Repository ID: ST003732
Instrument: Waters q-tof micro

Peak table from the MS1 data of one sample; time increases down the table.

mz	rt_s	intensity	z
835.539	317	1.4e3	-
656.570	317	5.4e3	-
678.542	317	5.2e3	1
563.534	317	1.8e3	-
789.774	317	1.5e3	1
601.523	317	1.4e3	-
785.651	318	7.5e3	1
827.655	318	2.8e3	-
916.677	318	2.4e3	-
848.661	318	1.8e3	-
840.552	318	3.1e3	-
789.450	318	1.7e3	-
834.533	318	2.2e3	-
733.599	318	2.0e3	-
841.571	318	2.0e3	-
805.603	318	1.4e3	-
657.572	318	1.5e3	-
799.598	318	9.3e3	-
314.274	319	1.9e3	-
785.664	319	4.3e3	-
804.591	319	4.1e3	1
733.569	319	3.5e3	-
337.274	319	2.7e3	-
763.527	319	1.4e3	-
554.551	319	5.6e3	1
732.599	319	2.8e3	-
679.431	319	2.4e3	1
802.571	319	1.5e3	-
793.577	319	3.0e3	-
763.114	319	2.2e3	-
800.560	320	6.8e3	-
763.263	320	1.9e3	2
798.086	320	1.4e3	-
184.074	320	1.2e4	1
813.677	320	4.1e3	-
759.616	320	2.4e3	-
798.100	320	1.4e3	-
1178.399	320	2.5e3	2
807.610	320	1.8e3	-
795.085	320	1.7e3	-
740.558	320	1.7e3	-
1191.397	320	3.3e3	2
793.627	320	1.8e3	-
664.450	320	1.5e3	-
601.516	320	2.0e3	1
789.931	320	1.9e3	-
759.575	320	1.9e3	-
812.672	321	1.1e4	-
629.552	321	7.1e3	1
788.384	321	1.6e3	-
792.555	321	1.1e4	1
813.608	321	4.0e3	-
790.456	321	3.5e3	-
807.588	321	1.7e3	2
795.584	321	1.4e3	-
789.443	321	2.8e3	-
789.887	321	2.7e3	-
789.533	321	2.4e3	-
790.082	321	2.3e3	-
814.549	321	2.0e3	-
385.274	321	1.7e3	-
811.099	321	2.8e3	-
773.565	321	2.2e3	-
946.576	322	2.0e3	-
759.634	322	5.8e3	-
787.638	322	4.9e3	-
720.580	322	3.3e3	-
850.669	322	3.0e3	-
605.551	322	1.8e3	-
788.529	323	2.3e3	-
843.647	323	2.2e3	-
895.569	323	1.9e3	-
772.637	323	1.7e3	-
801.560	323	2.7e3	1
785.652	323	8.3e3	-
894.570	323	1.5e3	-
811.110	323	1.4e3	-
736.611	323	1.1e4	1
852.585	323	9.8e3	-
848.615	323	3.7e3	-
758.570	323	3.6e3	-
905.595	323	2.0e3	-
833.647	323	2.0e3	-
629.545	323	1.5e3	-
786.645	323	9.5e3	-
916.680	323	2.6e3	1
827.649	323	2.3e3	-
808.615	323	2.2e3	-
880.599	323	1.8e3	-
757.592	324	5.3e3	-
716.552	324	2.4e3	1
860.594	324	1.4e3	-
853.587	324	4.5e3	1
874.670	324	3.2e3	-
845.613	324	3.1e3	-
696.648	324	2.6e3	1
848.631	324	9.4e3	-
904.600	324	4.1e3	-
839.629	324	3.6e3	-
530.529	324	1.9e3	1
812.535	324	1.6e3	-
818.640	324	2.5e3	-
732.553	324	2.1e3	-
844.609	324	7.9e3	-
808.579	324	1.4e3	-
862.628	325	1.1e4	1
624.603	325	4.9e3	1
783.604	325	4.2e3	-
610.586	325	2.7e3	-
801.552	325	1.6e3	-
313.285	325	1.4e3	-
890.660	325	2.7e3	-
102.128	325	2.2e3	-
600.569	325	1.9e3	-
852.655	325	3.4e3	-
149.024	325	3.1e3	-
615.498	325	1.9e3	-
683.494	325	1.8e3	1
657.483	325	3.7e3	1
813.621	325	3.4e3	-
626.587	325	3.2e3	1
619.529	325	3.0e3	-
631.575	325	2.4e3	-
708.510	325	2.3e3	1
640.564	325	2.0e3	-
889.636	325	1.5e3	-
1180.084	325	1.5e3	1
641.512	326	5.5e3	1
812.635	326	3.4e3	-
551.376	326	3.2e3	-
888.641	326	3.1e3	1
875.672	326	1.6e3	-
636.556	326	7.2e3	1
794.570	326	6.9e3	1
775.601	326	5.6e3	-
574.556	326	5.5e3	1
667.528	326	3.2e3	1
853.652	326	2.8e3	-
802.565	326	2.6e3	1
806.611	326	2.4e3	1
666.578	326	2.4e3	1
845.594	326	2.2e3	-
791.553	326	4.2e3	-
664.458	326	3.9e3	-
614.551	326	3.4e3	-
870.635	326	2.7e3	1
874.640	326	2.3e3	-
645.543	326	2.2e3	1
838.559	326	2.1e3	-
792.538	326	1.7e3	-
363.287	326	1.6e3	-
786.631	326	9.7e3	-
776.549	326	6.5e3	1
804.632	326	6.2e3	-
662.571	326	5.4e3	1
766.571	326	3.8e3	-
627.530	326	3.7e3	1
364.262	326	1.6e3	-
758.601	326	1.4e3	-
627.535	327	3.7e3	1
800.615	327	3.6e3	1
631.564	327	3.3e3	1
613.554	327	2.1e3	-
717.573	327	1.4e3	-
806.565	327	1.4e3	-
764.519	327	4.5e3	1
786.587	327	3.9e3	-
805.636	327	2.5e3	-
808.651	327	1.6e3	-
514.331	327	1.4e3	-
632.583	327	1.4e3	-
758.510	328	8.0e3	1
84.960	328	1.9e3	-
830.614	328	1.5e3	-
740.029	328	1.4e3	-
720.986	328	5.7e3	-
782.646	328	4.5e3	1
90.198	328	1.5e3	-
752.531	328	1.4e3	-
89.968	328	1.4e3	-
89.975	328	1.4e3	-
90.206	328	1.4e3	-
717.553	328	1.7e3	-
89.942	328	1.6e3	-
90.180	328	1.6e3	-
90.340	328	1.4e3	-
775.615	329	2.3e3	-
95.490	329	1.8e3	-
90.155	329	1.7e3	-
89.957	329	1.5e3	-
90.217	329	1.5e3	-
90.357	329	1.4e3	-
95.524	329	1.7e3	-
868.670	329	5.8e3	1
90.176	329	1.9e3	-
95.501	329	1.5e3	-
812.700	329	2.4e3	-
752.540	329	2.1e3	2
746.858	329	1.8e3	-
787.668	329	1.6e3	-
95.515	329	1.4e3	-
419.352	329	1.1e4	-
784.522	329	5.3e3	-
801.622	329	1.7e3	-
771.562	329	1.7e3	-
790.633	330	8.9e3	-
548.504	330	1.2e4	1
808.665	330	7.4e3	1
716.559	330	5.8e3	1
791.564	330	3.8e3	-
750.582	330	3.7e3	-
791.646	330	2.9e3	-
420.353	330	2.6e3	1
761.626	330	2.4e3	-
785.519	330	2.3e3	-
299.257	330	1.5e3	-
805.598	330	1.2e4	1
787.656	330	4.4e3	-
598.540	330	2.7e3	1
864.644	330	2.4e3	1
826.565	330	2.3e3	-
563.499	330	2.2e3	1
779.606	330	1.9e3	-
531.476	330	1.6e3	-
790.542	330	8.1e3	-
626.587	330	6.7e3	1
791.556	330	4.8e3	-
325.274	330	2.3e3	-
600.566	330	1.8e3	-
858.517	330	1.5e3	-
783.634	330	1.4e3	-
850.664	331	8.9e3	1
738.625	331	3.6e3	1
644.595	331	3.3e3	-
624.556	331	3.0e3	1
603.497	331	2.3e3	1
800.602	331	2.3e3	-
627.584	331	2.1e3	-
878.675	331	2.1e3	-
631.572	331	1.6e3	-
686.572	331	8.3e3	1
760.588	331	7.6e3	-
756.635	331	5.8e3	-
738.611	331	1.5e3	-
778.616	331	8.4e3	1
846.632	331	5.8e3	1
831.654	331	4.8e3	1
691.529	331	4.7e3	1
836.612	331	4.2e3	1
785.643	331	4.0e3	-
732.552	331	1.9e3	-
878.654	331	1.8e3	-
765.523	331	1.7e3	-
820.610	331	9.1e3	-
707.500	331	3.1e3	-
782.652	331	3.1e3	-
708.507	331	2.9e3	-
629.508	331	2.1e3	-
631.562	331	1.9e3	1
797.579	331	1.9e3	-
787.616	331	1.6e3	-
341.302	331	1.4e3	-
387.288	332	2.9e3	-
870.634	332	2.5e3	-
718.572	332	1.8e3	-
838.675	332	1.7e3	-
795.560	332	1.4e3	-
805.638	332	7.0e3	-
844.617	332	4.8e3	-
709.509	332	2.8e3	-
812.538	332	1.6e3	-
869.677	332	1.5e3	-
671.561	332	1.5e3	-
818.584	332	1.4e3	-
813.664	333	1.1e4	-
662.571	333	9.9e3	1
645.548	333	3.8e3	-
807.613	333	2.7e3	-
361.275	333	2.6e3	-
551.380	333	2.6e3	-
834.634	333	1.9e3	-
842.582	333	1.6e3	-
274.090	333	1.6e3	-
836.544	333	1.5e3	-
810.596	333	8.4e3	1
796.601	333	4.1e3	-
639.571	333	2.6e3	-
838.638	333	2.2e3	1
392.294	333	1.9e3	-
690.594	333	1.7e3	-
835.642	333	1.7e3	-
821.588	333	1.6e3	-
850.636	333	1.1e4	-
667.528	333	8.2e3	1
783.601	333	6.6e3	-
683.500	333	6.1e3	1
693.543	333	5.1e3	-
804.572	333	3.6e3	-
734.595	333	2.3e3	-
640.575	333	2.2e3	1
688.617	333	2.2e3	-
824.543	333	1.7e3	-
389.303	333	1.4e3	-
688.586	333	5.8e3	-
748.567	333	5.7e3	-
551.876	333	1.5e3	-
512.314	333	1.5e3	-
671.550	333	1.5e3	1
821.647	334	5.7e3	-
795.600	334	5.6e3	-
709.516	334	4.4e3	1
667.583	334	2.3e3	-
893.611	334	2.0e3	-
847.627	334	1.6e3	-
588.542	334	1.3e3	-
888.645	334	4.9e3	1
826.624	334	4.1e3	-
587.549	334	3.6e3	-
646.611	334	2.8e3	1
808.606	334	1.5e3	-
904.615	334	1.4e3	1
623.622	334	3.4e3	1
838.560	334	2.2e3	-
898.703	334	1.6e3	1
614.545	334	1.5e3	-
574.547	334	1.5e3	-
694.568	334	1.4e3	-
878.601	334	5.4e3	1
930.619	334	3.7e3	1
686.601	334	1.8e3	-
768.584	334	8.8e3	1
626.611	335	3.0e3	-
551.374	335	2.6e3	-
938.658	335	2.6e3	1
814.570	335	2.4e3	-
779.622	335	1.9e3	-
626.577	335	1.8e3	-
794.597	335	1.0e4	-
799.603	335	5.9e3	-
743.538	335	2.0e3	-
787.606	335	2.0e3	-
916.679	335	1.2e4	1
784.579	335	4.0e3	-
313.274	335	2.9e3	-
938.665	335	2.4e3	1
667.574	335	2.3e3	-
682.553	335	1.9e3	-
636.558	335	1.8e3	1
630.519	335	1.6e3	-
624.563	335	1.5e3	-
590.548	335	1.1e4	1
666.580	335	4.6e3	-
338.342	335	2.5e3	-
892.602	335	2.4e3	-
627.608	335	1.9e3	-
808.589	335	1.8e3	-
607.524	335	1.7e3	-
860.680	335	1.6e3	1
816.566	335	1.6e3	-
914.658	335	1.6e3	-
841.576	335	1.5e3	-
773.585	335	8.2e3	-
855.667	335	3.5e3	1
657.486	335	3.0e3	1
641.510	335	2.7e3	1
942.692	335	2.5e3	-
876.663	335	2.3e3	-
742.531	336	2.6e3	-
722.552	336	2.4e3	-
758.224	336	2.4e3	1
854.664	336	5.9e3	-
872.650	336	4.9e3	-
943.698	336	1.5e3	1
831.653	336	1.5e3	-
708.507	336	3.1e3	-
876.683	336	1.8e3	-
848.624	336	1.7e3	-
620.600	336	1.5e3	1
721.502	337	2.3e3	-
668.588	337	2.2e3	-
892.678	337	7.8e3	1
814.625	337	4.3e3	-
799.676	337	3.4e3	-
873.653	337	2.9e3	1
863.618	337	1.9e3	-
628.597	337	1.5e3	-
820.619	337	1.4e3	-
667.513	337	5.5e3	1
838.577	337	4.5e3	-
865.617	337	2.3e3	-
722.565	337	1.5e3	-
812.594	337	1.1e4	1
846.632	337	9.1e3	1
651.533	337	4.9e3	1
827.666	337	3.9e3	-
778.653	337	1.7e3	-
815.612	337	1.7e3	-
812.658	337	4.7e3	-
813.683	337	4.4e3	-
865.600	337	1.9e3	-
